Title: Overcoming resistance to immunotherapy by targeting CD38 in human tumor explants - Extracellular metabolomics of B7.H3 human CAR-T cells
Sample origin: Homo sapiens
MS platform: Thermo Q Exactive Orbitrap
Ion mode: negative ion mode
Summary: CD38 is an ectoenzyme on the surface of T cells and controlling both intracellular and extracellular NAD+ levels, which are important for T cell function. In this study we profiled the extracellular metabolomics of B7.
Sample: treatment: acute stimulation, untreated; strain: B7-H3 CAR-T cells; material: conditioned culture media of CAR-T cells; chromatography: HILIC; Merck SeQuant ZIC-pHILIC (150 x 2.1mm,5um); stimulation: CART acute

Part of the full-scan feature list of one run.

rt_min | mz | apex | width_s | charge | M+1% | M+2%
8.95 | 263.096 | 1.3e6 | 13 | - | - | -
8.95 | 142.051 | 1.1e6 | 29 | - | - | -
8.95 | 183.006 | 1.0e6 | 11 | - | - | -
8.95 | 84.951 | 7.6e5 | 11 | - | - | -
8.95 | 217.114 | 6.3e5 | 14 | - | - | -
8.95 | 159.066 | 5.2e5 | 10 | - | - | -
8.96 | 82.954 | 2.4e6 | 9 | - | - | -
8.96 | 321.003 | 1.6e6 | 7 | - | - | -
8.96 | 108.902 | 7.0e5 | 9 | - | - | -
8.96 | 320.007 | 6.6e5 | 8 | - | - | -
8.96 | 298.114 | 5.5e5 | 18 | - | - | -
8.96 | 166.050 | 4.2e5 | 10 | - | - | -
8.96 | 202.072 | 3.7e5 | 8 | - | - | -
8.98 | 195.810 | 1.4e6 | 10 | - | - | -
8.98 | 179.019 | 1.0e6 | 9 | - | - | -
8.98 | 364.056 | 9.9e5 | 13 | - | - | -
8.98 | 162.077 | 9.4e5 | 8 | - | - | -
8.98 | 348.074 | 7.0e5 | 10 | - | - | -
8.98 | 457.063 | 5.0e5 | 15 | - | - | -
9.00 | 75.008 | 2.5e6 | 7 | - | - | -
9.00 | 383.099 | 2.0e6 | 9 | - | - | -
9.00 | 336.062 | 1.4e6 | 7 | - | - | -
9.00 | 391.088 | 1.1e6 | 17 | - | - | -
9.00 | 268.017 | 9.0e5 | 10 | - | - | -
9.00 | 160.061 | 8.2e5 | 21 | - | - | -
9.00 | 165.063 | 6.9e5 | 10 | - | - | -
9.00 | 165.015 | 6.8e5 | 11 | - | - | -
9.00 | 224.995 | 6.3e5 | 8 | - | - | -
9.00 | 308.066 | 5.0e5 | 6 | - | - | -
9.00 | 122.061 | 4.3e5 | 18 | - | - | -
9.02 | 222.998 | 1.7e6 | 8 | - | - | -
9.02 | 197.807 | 1.6e6 | 15 | - | - | -
9.02 | 373.044 | 8.8e5 | 8 | - | - | -
9.02 | 366.072 | 8.3e5 | 31 | - | - | -
9.02 | 311.061 | 7.5e5 | 7 | - | - | -
9.02 | 172.061 | 5.8e5 | 17 | - | - | -
9.02 | 171.006 | 5.4e5 | 6 | - | - | -
9.02 | 310.124 | 5.2e5 | 9 | - | - | -
9.02 | 320.062 | 4.8e5 | 11 | - | - | -
9.04 | 164.071 | 1.8e6 | 19 | - | - | -
9.04 | 309.063 | 1.7e6 | 10 | - | - | -
9.04 | 331.088 | 1.7e6 | 7 | - | - | -
9.04 | 112.051 | 1.4e6 | 17 | - | - | -
9.04 | 176.071 | 1.3e6 | 32 | - | - | -
9.04 | 92.047 | 1.1e6 | 9 | - | - | -
9.04 | 368.088 | 1.0e6 | 7 | - | - | -
9.04 | 199.804 | 8.6e5 | 9 | - | - | -
9.04 | 526.126 | 7.0e5 | 11 | - | - | -
9.04 | 191.036 | 6.8e5 | 11 | - | - | -
9.04 | 178.072 | 4.2e5 | 15 | - | - | -
9.04 | 117.036 | 4.0e5 | 18 | - | - | -
9.04 | 88.274 | 3.8e5 | 10 | - | - | -
9.06 | 345.104 | 1.9e6 | 10 | - | - | -
9.06 | 527.122 | 1.8e6 | 8 | 1 | 33 | -
9.06 | 532.155 | 1.7e6 | 15 | - | - | -
9.06 | 116.071 | 1.4e6 | 82 | - | - | -
9.06 | 268.103 | 9.7e5 | 8 | - | - | -
9.06 | 112.040 | 9.1e5 | 21 | - | - | -
9.06 | 148.043 | 6.8e5 | 8 | - | - | -
9.06 | 448.080 | 5.5e5 | 8 | - | - | -
9.06 | 352.104 | 5.0e5 | 10 | - | - | -
9.06 | 116.972 | 4.2e5 | 11 | - | - | -
9.06 | 168.066 | 3.5e5 | 21 | - | - | -
9.08 | 141.019 | 1.0e6 | 25 | - | - | -
9.08 | 150.056 | 3.1e5 | 28 | - | - | -
9.08 | 107.035 | 3.0e5 | 9 | - | - | -
9.10 | 449.077 | 1.4e6 | 13 | - | - | -
9.10 | 181.071 | 1.3e6 | 17 | - | - | -
9.10 | 492.103 | 1.1e6 | 11 | - | - | -
9.10 | 431.067 | 6.0e5 | 14 | - | - | -
9.10 | 194.045 | 5.9e5 | 14 | - | - | -
9.10 | 255.072 | 5.1e5 | 15 | - | - | -
9.10 | 427.060 | 4.3e5 | 9 | - | - | -
9.10 | 176.038 | 4.0e5 | 11 | - | - | -
9.10 | 313.033 | 3.7e5 | 11 | - | - | -
9.10 | 233.043 | 3.6e5 | 8 | - | - | -
9.10 | 121.050 | 3.4e5 | 14 | - | - | -
9.10 | 132.868 | 2.5e5 | 19 | - | - | -
9.12 | 540.141 | 2.0e6 | 15 | - | - | -
9.12 | 264.072 | 9.4e5 | 14 | - | - | -
9.12 | 215.019 | 8.9e5 | 9 | - | - | -
9.12 | 148.991 | 8.1e5 | 13 | - | - | -
9.12 | 299.098 | 5.3e5 | 8 | - | - | -
9.12 | 385.116 | 4.6e5 | 17 | - | - | -
9.12 | 411.095 | 3.6e5 | 17 | - | - | -
9.12 | 282.064 | 3.4e5 | 13 | - | - | -
9.12 | 351.092 | 3.4e5 | 8 | - | - | -
9.12 | 109.029 | 3.1e5 | 22 | - | - | -
9.12 | 239.077 | 2.9e5 | 10 | - | - | -
9.12 | 156.066 | 2.5e5 | 18 | - | - | -
9.12 | 115.059 | 2.2e5 | 22 | - | - | -
9.14 | 330.051 | 2.6e6 | 11 | - | - | -
9.14 | 73.029 | 2.2e6 | 13 | - | - | -
9.14 | 293.009 | 1.7e6 | 11 | - | - | -
9.14 | 72.993 | 1.1e6 | 15 | - | - | -
9.14 | 425.062 | 1.1e6 | 14 | - | - | -
9.14 | 249.025 | 1.1e6 | 13 | - | - | -
9.14 | 115.040 | 1.1e6 | 32 | - | - | -
9.14 | 151.984 | 1.0e6 | 13 | - | - | -
9.14 | 153.016 | 9.6e5 | 10 | - | - | -
